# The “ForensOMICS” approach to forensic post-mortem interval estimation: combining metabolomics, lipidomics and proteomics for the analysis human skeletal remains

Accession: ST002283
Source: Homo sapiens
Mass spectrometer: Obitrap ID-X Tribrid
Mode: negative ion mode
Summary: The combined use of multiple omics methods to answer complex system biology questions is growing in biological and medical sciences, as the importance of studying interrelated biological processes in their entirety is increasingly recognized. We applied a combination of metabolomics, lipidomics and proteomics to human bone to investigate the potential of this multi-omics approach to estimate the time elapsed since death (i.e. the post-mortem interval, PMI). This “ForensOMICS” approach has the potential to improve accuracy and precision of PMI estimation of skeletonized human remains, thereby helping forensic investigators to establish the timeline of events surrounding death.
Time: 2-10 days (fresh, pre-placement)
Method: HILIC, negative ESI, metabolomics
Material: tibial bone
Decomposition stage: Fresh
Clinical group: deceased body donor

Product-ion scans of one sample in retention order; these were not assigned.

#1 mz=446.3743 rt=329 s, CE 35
446.3745: 999,
112.9849: 205,
163.0755: 140,
68.9952: 103,
314.8667: 52,
251.2754: 45,
102.9742: 41

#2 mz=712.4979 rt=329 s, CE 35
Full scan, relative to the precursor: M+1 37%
104.9565: 999,
594.0841: 645,
564.2671: 627,
219.1500: 610,
133.1320: 595,
611.6031: 584,
493.6630: 567,
402.4256: 553,
237.8103: 547,
320.3047: 520,
139.1088: 509

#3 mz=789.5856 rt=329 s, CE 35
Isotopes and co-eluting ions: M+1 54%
789.5845: 999,
197.1167: 290,
281.2477: 227,
253.2160: 218,
682.1284: 194,
501.4737: 186,
428.9569: 183,
225.7558: 149,
153.8811: 144,
127.9425: 123,
138.1658: 118,
110.8958: 115,
111.8455: 101,
97.9269: 90

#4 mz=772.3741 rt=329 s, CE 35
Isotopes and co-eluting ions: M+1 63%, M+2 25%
594.3812: 999,
726.4781: 909,
158.9746: 727,
462.2844: 720,
100.9329: 570,
115.9199: 306,
489.5100: 181,
205.1901: 167,
375.2361: 163,
341.2816: 157,
450.9061: 152,
245.8192: 148,
340.9434: 148,
256.1847: 140,
239.2933: 138,
135.8405: 106,
94.9606: 77

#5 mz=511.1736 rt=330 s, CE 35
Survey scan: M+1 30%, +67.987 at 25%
333.0716: 999,
465.1678: 640,
315.0610: 389,
102.9561: 366,
306.9186: 203,
238.9299: 185,
225.9980: 139,
178.2003: 138,
190.0945: 134,
292.7720: 130,
133.1145: 122,
196.2068: 120

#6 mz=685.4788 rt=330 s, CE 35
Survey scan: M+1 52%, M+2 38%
507.3196: 999,
112.9848: 712,
281.2472: 362,
639.4156: 339,
166.8307: 291,
357.4037: 270,
226.0256: 268,
80.9628: 262

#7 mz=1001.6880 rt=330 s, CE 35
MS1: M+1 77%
842.2292: 999,
524.7742: 919,
499.5629: 868,
594.7608: 834,
189.2210: 799,
204.1297: 757,
170.9245: 707,
182.0296: 699,
152.1852: 678,
142.0266: 565,
104.0587: 557,
118.8523: 522

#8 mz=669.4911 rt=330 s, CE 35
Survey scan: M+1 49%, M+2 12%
255.2316: 999,
101.0563: 554,
140.0099: 527,
81.9237: 525,
83.8763: 520

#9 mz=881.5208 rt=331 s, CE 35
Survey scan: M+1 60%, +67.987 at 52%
112.9849: 999,
685.5237: 784,
348.8039: 513,
769.9501: 469,
140.0998: 392,
159.0206: 370,
105.0461: 339,
142.0809: 334,
117.8764: 293,
113.8928: 260,
103.9539: 218,
98.9082: 213

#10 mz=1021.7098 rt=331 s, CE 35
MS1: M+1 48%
244.2598: 999,
209.2554: 861,
158.9494: 729,
135.0384: 687

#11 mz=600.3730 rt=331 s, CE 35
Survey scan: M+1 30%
464.2742: 999,
554.3671: 918,
480.2911: 669,
124.0103: 624,
185.9216: 602,
149.1660: 577,
335.3455: 553,
245.7974: 548,
88.0410: 545,
244.0293: 531,
133.8715: 502

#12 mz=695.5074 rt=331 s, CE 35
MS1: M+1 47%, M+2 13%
281.2466: 999,
293.2104: 453,
374.1554: 87,
93.9423: 84,
89.9480: 75

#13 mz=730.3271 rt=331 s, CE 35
684.4349: 999,
462.2875: 874,
552.3380: 699,
594.3854: 489,
158.9754: 278,
100.9335: 257,
115.9205: 214,
104.9569: 111,
375.2397: 108,
645.5352: 99,
328.1251: 97,
198.9274: 96,
640.8913: 90,
180.0603: 87,
144.9059: 87,
175.0713: 85

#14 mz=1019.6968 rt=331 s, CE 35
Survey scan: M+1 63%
517.7211: 999,
655.4913: 822,
701.2012: 745,
256.2415: 719,
296.9883: 679,
243.2754: 566,
220.9915: 558,
140.1140: 532,
121.0205: 519,
149.0488: 514,
114.9765: 466,
99.0378: 325

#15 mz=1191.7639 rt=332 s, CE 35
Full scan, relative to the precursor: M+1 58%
969.6113: 999,
915.5908: 931,
594.4614: 574,
714.8342: 502,
371.1680: 480,
313.0667: 471,
520.8479: 439,
144.1164: 423,
183.9567: 383,
124.1546: 341,
139.9951: 339

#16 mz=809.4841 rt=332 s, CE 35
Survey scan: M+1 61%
158.9742: 999,
100.9329: 987,
115.9201: 676,
262.1763: 385,
378.7302: 365,
591.5271: 354,
377.3280: 336,
239.7579: 332,
101.9331: 301,
219.8234: 294,
167.0974: 285,
125.1414: 239,
104.9440: 221,
92.1173: 198,
104.9292: 167,
94.9987: 160,
96.9387: 154,
93.1047: 142

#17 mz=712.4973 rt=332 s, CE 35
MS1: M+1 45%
562.4434: 999,
131.1282: 995,
458.6642: 879,
271.9474: 878,
309.3219: 861,
261.7103: 812,
124.9787: 783

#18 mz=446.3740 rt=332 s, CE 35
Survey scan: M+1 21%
446.3745: 999,
112.9849: 272,
163.0755: 169,
68.9952: 100,
143.9047: 46,
86.9534: 45,
127.9460: 43,
100.9328: 38,
95.8820: 34

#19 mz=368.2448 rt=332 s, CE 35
324.0915: 999,
224.0759: 646,
296.0963: 417,
199.0445: 308,
268.0656: 232,
264.0349: 190,
183.0491: 163,
104.8873: 129,
266.0138: 127,
160.9842: 121,
100.8885: 114,
266.0674: 114,
107.8874: 113

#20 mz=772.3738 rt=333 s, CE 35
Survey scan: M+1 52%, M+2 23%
594.3804: 999,
726.4774: 970,
158.9743: 888,
462.2849: 768,
100.9329: 680,
380.8801: 244,
115.9200: 228,
506.0704: 207,
758.1336: 194,
551.8088: 176,
186.1586: 159,
104.9182: 139,
161.9202: 137,
135.9849: 134,
136.0484: 126,
85.9455: 78

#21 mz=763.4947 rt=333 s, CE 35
627.5177: 999,
717.5672: 474,
112.9847: 161,
703.5348: 151,
231.2512: 93,
517.0317: 88,
502.9535: 86,
626.7731: 78,
298.8132: 71,
226.0968: 67,
130.0075: 62,
119.8974: 52

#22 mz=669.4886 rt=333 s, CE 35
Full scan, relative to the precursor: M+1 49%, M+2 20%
182.8546: 999,
429.9408: 900,
649.7109: 834,
171.0194: 826,
624.7574: 812

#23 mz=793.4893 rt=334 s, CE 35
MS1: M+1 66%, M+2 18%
158.9745: 999,
100.9328: 801,
115.9201: 624,
285.2145: 333,
462.1917: 318,
228.9112: 313,
384.0190: 310,
776.9832: 308,
261.7924: 287,
178.0400: 258,
182.7930: 250,
106.1424: 194,
97.9914: 186,
98.1346: 175

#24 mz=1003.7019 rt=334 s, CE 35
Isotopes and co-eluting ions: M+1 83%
385.7787: 999,
457.7616: 981,
404.2950: 964,
413.0432: 932,
565.8729: 884,
312.8953: 826,
164.8961: 793,
198.8702: 721,
163.1014: 681,
133.0437: 599,
123.9809: 553

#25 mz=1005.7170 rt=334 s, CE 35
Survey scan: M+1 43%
296.9163: 999,
179.9782: 907,
418.9874: 894,
548.2005: 877,
409.8031: 868,
751.8503: 849,
467.7245: 823,
365.0885: 816,
223.9798: 795,
213.8687: 760,
173.8969: 754,
213.2163: 684,
163.1562: 657,
141.8993: 547,
104.9517: 459

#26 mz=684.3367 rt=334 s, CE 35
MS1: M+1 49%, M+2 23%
506.3203: 999,
112.9848: 714,
638.4161: 615,
505.3182: 501,
650.8326: 262,
332.2015: 249,
120.8402: 232,
168.9089: 225

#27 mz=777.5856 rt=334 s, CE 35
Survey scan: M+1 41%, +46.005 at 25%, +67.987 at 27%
777.5953: 999,
606.2137: 687,
667.0356: 684,
275.2815: 651,
426.7736: 645,
314.3523: 644,
499.3649: 588,
356.8951: 584,
453.6937: 563,
204.9443: 547,
131.0140: 464

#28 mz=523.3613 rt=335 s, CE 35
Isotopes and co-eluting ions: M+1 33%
112.9851: 999,
408.4270: 816,
230.0670: 808,
235.2595: 749,
269.9357: 736,
86.1136: 720,
88.0591: 697,
81.0326: 693,
259.0197: 674

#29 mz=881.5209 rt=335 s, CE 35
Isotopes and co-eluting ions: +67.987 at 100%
189.0110: 999,
464.9083: 967,
771.0851: 952,
245.2288: 875,
325.9818: 859,
175.1942: 849,
119.8740: 829,
163.9749: 822,
136.0076: 732,
122.1600: 726,
155.9432: 725,
106.9807: 722,
105.0730: 659,
116.0283: 550

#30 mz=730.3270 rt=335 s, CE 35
684.4358: 999,
552.3387: 833,
462.2879: 811,
594.3858: 598,
158.9755: 357,
100.9337: 291,
115.9206: 147,
333.2227: 92,
692.1079: 91,
257.0326: 89,
468.4594: 87,
139.1840: 86,
432.8127: 82,
360.2867: 80,
493.4561: 80,
316.8253: 80

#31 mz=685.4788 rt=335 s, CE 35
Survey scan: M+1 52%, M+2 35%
639.4147: 999,
507.3200: 781,
112.9848: 481,
105.0590: 418,
281.2476: 414,
678.3000: 354,
197.1588: 346,
376.7888: 335

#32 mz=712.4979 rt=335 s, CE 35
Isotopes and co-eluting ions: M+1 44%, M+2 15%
365.9830: 999,
237.2363: 852,
368.3695: 847,
458.0142: 812,
220.9534: 807,
425.4297: 803,
107.9472: 788,
129.9334: 767

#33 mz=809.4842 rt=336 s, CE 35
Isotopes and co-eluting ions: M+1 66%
100.9329: 999,
158.9744: 899,
115.9198: 688,
650.8434: 331,
600.5288: 297,
306.2777: 264,
321.3731: 245,
210.0130: 234,
498.3717: 229,
584.2092: 224,
199.0785: 207,
193.0407: 206,
173.9502: 172,
135.8312: 162,
120.0202: 159,
110.0894: 126

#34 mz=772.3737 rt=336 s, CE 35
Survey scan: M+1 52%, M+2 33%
462.2845: 999,
594.3807: 959,
158.9745: 849,
726.4758: 639,
100.9329: 589,
115.9200: 308,
547.1373: 252,
375.2383: 240,
483.2253: 229,
687.1500: 227,
385.8047: 219,
144.0842: 213,
346.2863: 206,
463.2868: 205,
590.8068: 204,
210.1967: 198,
231.8445: 188,
206.2063: 184

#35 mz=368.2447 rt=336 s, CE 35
324.0913: 999,
224.0759: 650,
296.0965: 524,
199.0447: 255,
337.9140: 160,
345.7252: 142,
77.0336: 138,
119.1544: 137,
121.1393: 131,
132.1483: 125,
86.8780: 123,
88.1005: 118

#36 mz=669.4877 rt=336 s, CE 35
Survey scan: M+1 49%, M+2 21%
202.9803: 999,
216.9754: 970,
295.9817: 911,
581.7333: 884,
473.6947: 874,
551.3277: 862,
336.7640: 768,
122.9134: 758,
641.6255: 756,
89.9727: 745,
146.1530: 739

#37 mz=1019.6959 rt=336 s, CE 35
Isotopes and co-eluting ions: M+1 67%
576.7576: 999,
945.4452: 963,
939.7430: 893,
611.4590: 835,
295.7224: 786,
222.1298: 717,
967.6563: 717,
432.6821: 715,
177.7994: 619,
172.9163: 549,
99.0440: 357,
99.8546: 347

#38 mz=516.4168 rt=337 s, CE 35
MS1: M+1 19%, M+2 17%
465.0788: 999,
311.8823: 980,
320.3144: 963,
84.0546: 958,
359.8533: 950,
294.9274: 889,
197.7941: 811

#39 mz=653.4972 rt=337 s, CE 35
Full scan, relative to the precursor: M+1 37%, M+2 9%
512.5833: 999,
362.8757: 949,
105.0378: 948,
530.6549: 943,
182.9213: 839,
341.3025: 792

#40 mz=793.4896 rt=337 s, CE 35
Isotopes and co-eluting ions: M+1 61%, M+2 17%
100.9328: 999,
158.9743: 932,
115.9199: 503,
460.5107: 283,
594.6194: 222,
508.0626: 220,
242.1413: 216,
186.1866: 208,
190.1590: 203,
105.0516: 201,
100.9363: 163,
96.0670: 117,
92.0643: 101

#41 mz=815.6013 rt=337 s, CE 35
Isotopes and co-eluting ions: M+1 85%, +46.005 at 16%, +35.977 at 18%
815.5990: 999,
452.0370: 141,
552.8379: 131,
455.6734: 127,
779.6745: 122,
713.2180: 120,
588.8840: 117,
323.1986: 117,
241.1068: 108,
132.0967: 102,
153.1534: 101,
109.9220: 74,
105.0321: 70,
97.1058: 58,
98.9764: 55

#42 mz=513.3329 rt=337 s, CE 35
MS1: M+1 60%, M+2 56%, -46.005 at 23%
419.3533: 999,
378.0139: 821,
103.9524: 756,
86.0516: 691,
104.9529: 688,
275.7614: 672,
129.9666: 669,
143.0905: 644

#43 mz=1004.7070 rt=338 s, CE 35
970.7003: 999,
567.3600: 977,
635.3607: 872,
208.0256: 830,
127.9532: 651,
104.8476: 627,
125.0463: 588

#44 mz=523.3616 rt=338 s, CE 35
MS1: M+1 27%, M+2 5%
391.2327: 999,
281.8011: 992,
112.9847: 915,
473.3948: 892,
149.9735: 883,
108.1131: 858,
218.1549: 857,
73.9392: 827,
187.9288: 792,
465.5384: 779

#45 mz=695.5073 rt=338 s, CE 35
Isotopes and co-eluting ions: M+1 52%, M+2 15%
281.2466: 999,
293.2114: 434,
105.0328: 331,
111.0039: 254,
632.7803: 250,
85.0973: 233,
342.6533: 229

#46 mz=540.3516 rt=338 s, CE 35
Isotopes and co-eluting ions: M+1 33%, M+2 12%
446.3403: 999,
330.6517: 953,
534.2755: 918,
470.4856: 915,
400.4276: 892,
418.7158: 892,
247.1725: 889,
276.0078: 847,
231.9202: 847,
195.9391: 788,
88.1258: 782

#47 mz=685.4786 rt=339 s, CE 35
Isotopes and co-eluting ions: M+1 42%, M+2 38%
507.3180: 999,
112.9848: 826,
437.8579: 417,
96.1237: 405,
152.0637: 390,
244.7809: 386,
493.0052: 386,
639.4081: 382,
596.4588: 372,
603.2463: 370,
179.0365: 365,
207.0918: 363,
365.7860: 360,
279.0707: 359,
422.0204: 335,
185.9281: 313

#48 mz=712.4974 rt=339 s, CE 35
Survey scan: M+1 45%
543.5954: 999,
505.7409: 835,
403.6669: 823,
106.8575: 818,
111.9065: 793,
149.8520: 764

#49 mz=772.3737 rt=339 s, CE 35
594.3801: 999,
462.2844: 771,
158.9745: 664,
726.4764: 612,
100.9329: 526,
115.9199: 395,
356.7309: 170,
760.3337: 169,
362.7249: 162,
569.6252: 161,
399.4685: 132,
142.9233: 120

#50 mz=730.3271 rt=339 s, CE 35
684.4352: 999,
462.2876: 755,
552.3386: 571,
594.3854: 499,
158.9756: 311,
100.9335: 237,
115.9206: 160,
348.8693: 92,
85.0547: 89,
485.0842: 85,
356.1787: 84,
196.8487: 76

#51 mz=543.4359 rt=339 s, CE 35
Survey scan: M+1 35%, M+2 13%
211.0640: 999,
370.2935: 625,
373.2970: 623,
144.0224: 610,
235.2206: 595,
432.9922: 589,
310.3531: 582,
97.0958: 580,
92.1245: 580

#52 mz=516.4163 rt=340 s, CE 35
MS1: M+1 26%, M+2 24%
491.4578: 999,
257.9016: 953,
499.7169: 941,
393.8993: 903,
511.1648: 877,
76.9838: 864,
105.0301: 843,
512.4823: 825,
376.1682: 800,
288.8423: 751

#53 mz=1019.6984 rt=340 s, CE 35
964.4153: 999,
281.2476: 943,
595.9228: 735,
450.1286: 673,
454.7441: 608,
173.9906: 571,
208.9210: 561,
165.8888: 545,
158.8760: 544,
157.1483: 536,
105.0468: 457

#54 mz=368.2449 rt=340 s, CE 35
324.0914: 999,
296.0967: 777,
224.0758: 496,
268.0661: 341,
199.0443: 211,
181.0338: 200,
351.0085: 165,
72.1065: 158,
348.1522: 152,
264.0352: 150,
133.0990: 148,
306.3153: 134

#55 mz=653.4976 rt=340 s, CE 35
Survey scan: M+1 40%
104.8900: 999,
94.0299: 931,
126.9963: 930,
167.0075: 884,
199.7863: 880,
170.0641: 879

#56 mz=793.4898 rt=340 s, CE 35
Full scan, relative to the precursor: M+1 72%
158.9745: 999,
100.9330: 819,
333.0630: 568,
267.1580: 563,
115.9200: 557,
572.2712: 501,
190.9539: 441,
129.0947: 361,
99.1002: 277,
88.0436: 252

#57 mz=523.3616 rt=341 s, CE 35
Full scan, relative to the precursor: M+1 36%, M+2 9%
112.9850: 999,
114.8935: 611,
451.8601: 562,
506.9450: 544,
443.0763: 524

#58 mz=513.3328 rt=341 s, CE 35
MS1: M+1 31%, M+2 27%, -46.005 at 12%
104.9531: 999,
134.9483: 532,
257.8262: 486,
157.0556: 443

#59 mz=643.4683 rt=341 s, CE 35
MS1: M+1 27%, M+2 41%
597.3616: 999,
465.2699: 993,
91.1119: 923,
507.3194: 836,
354.6906: 748,
405.6650: 691

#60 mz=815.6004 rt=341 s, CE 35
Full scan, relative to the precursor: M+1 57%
815.6000: 999,
253.2155: 266,
197.1171: 236,
647.3347: 220,
653.8689: 177,
608.2294: 176,
312.1535: 146,
262.8276: 136,
148.8499: 113,
113.8828: 90,
89.0692: 78
